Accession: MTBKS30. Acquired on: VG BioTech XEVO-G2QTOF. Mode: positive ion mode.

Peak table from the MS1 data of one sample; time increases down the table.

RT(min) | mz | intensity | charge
0.29 | 97.968 | 1.6e2 | -
0.30 | 163.940 | 3.2e2 | 1
0.30 | 139.964 | 2.1e2 | -
0.30 | 154.985 | 1.3e2 | -
0.31 | 159.971 | 1.7e2 | -
0.32 | 96.961 | 1.7e2 | -
0.32 | 171.992 | 1.8e2 | -
0.35 | 139.961 | 2.1e2 | -
0.37 | 145.954 | 1.7e2 | -
0.37 | 182.958 | 1.3e2 | -
0.38 | 130.010 | 2.1e2 | -
0.38 | 128.971 | 1.2e2 | -
0.38 | 145.929 | 2.2e2 | -
0.38 | 146.938 | 1.7e2 | -
0.38 | 142.965 | 1.3e2 | -
0.38 | 117.932 | 1.2e2 | -
0.38 | 96.958 | 1.2e2 | -
0.39 | 187.964 | 1.4e2 | -
0.39 | 159.969 | 4.2e2 | -
0.40 | 113.966 | 1.4e2 | -
0.40 | 208.941 | 1.3e2 | -
0.40 | 143.963 | 1.4e2 | -
0.41 | 158.002 | 4.3e2 | -
0.41 | 96.961 | 1.6e2 | -
0.41 | 156.964 | 1.2e2 | -
0.42 | 106.990 | 1.2e2 | -
0.42 | 161.971 | 1.1e2 | -
0.42 | 107.948 | 2.4e2 | -
0.43 | 131.968 | 1.4e2 | -
0.43 | 184.982 | 1.8e2 | -
0.43 | 145.929 | 1.5e2 | -
0.44 | 107.952 | 2.0e2 | -
0.44 | 145.955 | 1.5e2 | -
0.44 | 154.991 | 1.3e2 | -
0.44 | 184.960 | 1.2e2 | -
0.45 | 199.988 | 1.5e2 | -
0.45 | 139.962 | 2.2e2 | -
0.45 | 156.967 | 1.9e2 | -
0.45 | 169.977 | 1.2e2 | -
0.46 | 113.963 | 4.3e2 | -
0.46 | 186.982 | 1.7e2 | -
0.47 | 157.999 | 2.5e2 | -
0.47 | 142.962 | 2.5e2 | -
0.50 | 130.010 | 2.5e2 | -
0.51 | 97.969 | 2.0e2 | -
0.52 | 182.980 | 3.2e2 | -
0.52 | 145.924 | 1.3e2 | -
0.53 | 137.962 | 1.2e2 | -
0.53 | 142.961 | 1.6e2 | -
0.53 | 184.989 | 1.5e2 | -
0.53 | 118.946 | 1.3e2 | -
0.54 | 159.968 | 2.9e2 | -
0.54 | 163.937 | 2.2e2 | -
0.54 | 171.991 | 2.2e2 | -
0.54 | 145.929 | 1.8e2 | -
0.55 | 118.939 | 1.5e2 | -
0.55 | 142.957 | 1.4e2 | -
0.55 | 156.969 | 1.1e2 | -
0.55 | 143.957 | 3.5e2 | -
0.55 | 139.958 | 1.5e2 | -
0.56 | 147.933 | 1.3e2 | -
0.57 | 184.980 | 1.6e2 | -
0.57 | 146.936 | 1.2e2 | -
0.57 | 161.962 | 1.3e2 | -
0.58 | 156.966 | 1.6e2 | -
0.58 | 153.127 | 1.2e2 | -
0.58 | 118.942 | 3.0e2 | -
0.58 | 147.929 | 1.9e2 | -
0.59 | 184.986 | 1.8e2 | -
0.61 | 97.968 | 2.5e2 | -
0.61 | 107.950 | 2.1e2 | -
0.62 | 159.963 | 2.7e2 | -
0.62 | 171.992 | 2.4e2 | -
0.62 | 163.939 | 3.3e2 | -
0.62 | 182.958 | 1.6e2 | -
0.63 | 184.987 | 1.7e2 | -
0.63 | 187.962 | 1.2e2 | -
0.66 | 186.980 | 1.4e2 | -
0.66 | 145.955 | 1.3e2 | -
0.66 | 96.963 | 1.1e2 | -
0.67 | 117.933 | 2.5e2 | -
0.67 | 143.957 | 3.4e2 | -
0.67 | 106.991 | 1.5e2 | -
0.68 | 97.968 | 1.9e2 | -
0.68 | 142.964 | 1.3e2 | -
0.71 | 244.950 | 1.9e2 | -
0.73 | 232.926 | 1.8e2 | -
0.75 | 107.001 | 3.6e2 | -
0.75 | 106.003 | 2.9e2 | -
0.75 | 94.546 | 2.4e2 | -
0.75 | 242.952 | 2.0e2 | -
0.75 | 172.977 | 1.5e2 | -
0.88 | 116.032 | 3.0e2 | -
0.89 | 131.032 | 1.4e2 | -
0.93 | 476.162 | 4.0e2 | -
0.93 | 120.080 | 2.1e2 | -
0.93 | 120.069 | 2.1e2 | -
0.95 | 95.048 | 4.1e2 | -
0.95 | 414.040 | 3.8e2 | -
0.95 | 225.018 | 3.3e2 | -
0.95 | 70.065 | 2.6e2 | -
0.95 | 175.057 | 2.1e2 | -
0.95 | 365.102 | 1.9e2 | -
0.95 | 95.009 | 1.7e2 | -
0.96 | 490.187 | 4.3e2 | -
0.96 | 294.003 | 4.2e2 | -
0.96 | 335.065 | 4.1e2 | -
0.96 | 99.043 | 4.1e2 | -
0.96 | 161.044 | 3.2e2 | -
0.96 | 124.038 | 2.6e2 | -
0.96 | 245.116 | 2.0e2 | -
0.96 | 87.045 | 1.4e2 | -
0.96 | 113.022 | 1.2e2 | -
0.96 | 153.128 | 1.1e2 | -
0.98 | 335.074 | 4.0e2 | -
0.98 | 543.143 | 3.9e2 | -
0.98 | 265.017 | 3.6e2 | -
0.98 | 380.009 | 2.8e2 | -
0.98 | 605.022 | 1.7e2 | -
0.98 | 531.070 | 1.4e2 | -
1.00 | 162.021 | 4.0e2 | -
1.00 | 230.986 | 3.5e2 | -
1.01 | 495.024 | 3.0e2 | -
1.01 | 145.107 | 1.2e2 | -
1.01 | 173.129 | 1.1e2 | -
1.05 | 173.099 | 1.5e2 | -
1.05 | 113.962 | 1.5e2 | -
1.05 | 233.943 | 1.4e2 | -
1.06 | 190.108 | 2.4e2 | -
1.06 | 85.029 | 1.3e2 | -
1.07 | 160.093 | 2.0e2 | -
1.07 | 143.123 | 1.4e2 | -
1.07 | 150.978 | 1.2e2 | -
1.08 | 293.008 | 3.3e2 | -
1.09 | 171.026 | 2.5e2 | -
1.09 | 334.973 | 2.0e2 | -
1.09 | 323.972 | 1.8e2 | -
1.09 | 200.968 | 1.2e2 | -
1.10 | 177.954 | 3.0e2 | -
1.10 | 150.077 | 1.8e2 | -
1.10 | 139.038 | 1.8e2 | -
1.10 | 241.924 | 1.2e2 | -
1.11 | 128.067 | 2.4e2 | -
1.11 | 154.002 | 1.2e2 | -
1.12 | 284.134 | 1.9e2 | -
1.12 | 393.987 | 1.7e2 | -
1.13 | 291.022 | 2.9e2 | -
1.13 | 229.969 | 2.0e2 | -
1.13 | 333.966 | 3.2e2 | -
1.13 | 286.913 | 3.1e2 | -
1.13 | 159.944 | 2.1e2 | -
1.13 | 259.962 | 1.7e2 | -
1.13 | 232.984 | 1.4e2 | -
1.14 | 206.957 | 2.1e2 | -
1.14 | 251.071 | 2.7e2 | -
1.14 | 231.967 | 2.0e2 | -
1.14 | 139.041 | 1.9e2 | -
1.14 | 259.960 | 1.7e2 | -
1.14 | 310.093 | 1.7e2 | -
1.14 | 139.033 | 1.1e2 | -
1.15 | 381.091 | 1.4e2 | -
1.15 | 179.054 | 3.2e2 | -
1.16 | 202.950 | 4.2e2 | -
1.16 | 131.034 | 3.0e2 | -
1.16 | 95.012 | 2.6e2 | -
1.16 | 113.964 | 1.9e2 | -
1.16 | 157.026 | 1.5e2 | -
1.17 | 101.022 | 2.1e2 | -
1.17 | 275.990 | 1.6e2 | -
1.20 | 335.979 | 4.0e2 | -
1.20 | 128.949 | 3.5e2 | -
1.20 | 130.964 | 2.4e2 | -
1.20 | 379.968 | 2.1e2 | -
1.20 | 162.077 | 1.6e2 | -
1.20 | 297.084 | 1.2e2 | -
1.21 | 143.956 | 1.3e2 | -
1.22 | 256.082 | 2.2e2 | -
1.22 | 382.020 | 1.7e2 | -
1.23 | 291.953 | 2.9e2 | -
1.23 | 124.038 | 2.4e2 | -
1.23 | 202.959 | 1.3e2 | -
1.24 | 146.118 | 1.7e2 | -
1.24 | 245.944 | 1.6e2 | -
1.24 | 451.991 | 1.5e2 | -
1.26 | 173.960 | 1.8e2 | -
1.27 | 435.984 | 3.5e2 | 1
1.27 | 264.960 | 2.1e2 | -
1.27 | 391.966 | 1.6e2 | -
1.27 | 395.984 | 1.2e2 | -
1.29 | 160.096 | 3.9e2 | -
1.29 | 131.022 | 2.3e2 | -
1.29 | 410.019 | 2.0e2 | -
1.29 | 187.943 | 1.5e2 | -
1.29 | 303.988 | 1.5e2 | -
1.29 | 171.027 | 1.4e2 | -
1.32 | 130.968 | 3.0e2 | -
1.32 | 231.994 | 2.7e2 | -
1.32 | 166.085 | 2.0e2 | -
1.32 | 442.970 | 1.7e2 | -
1.32 | 220.120 | 1.4e2 | -
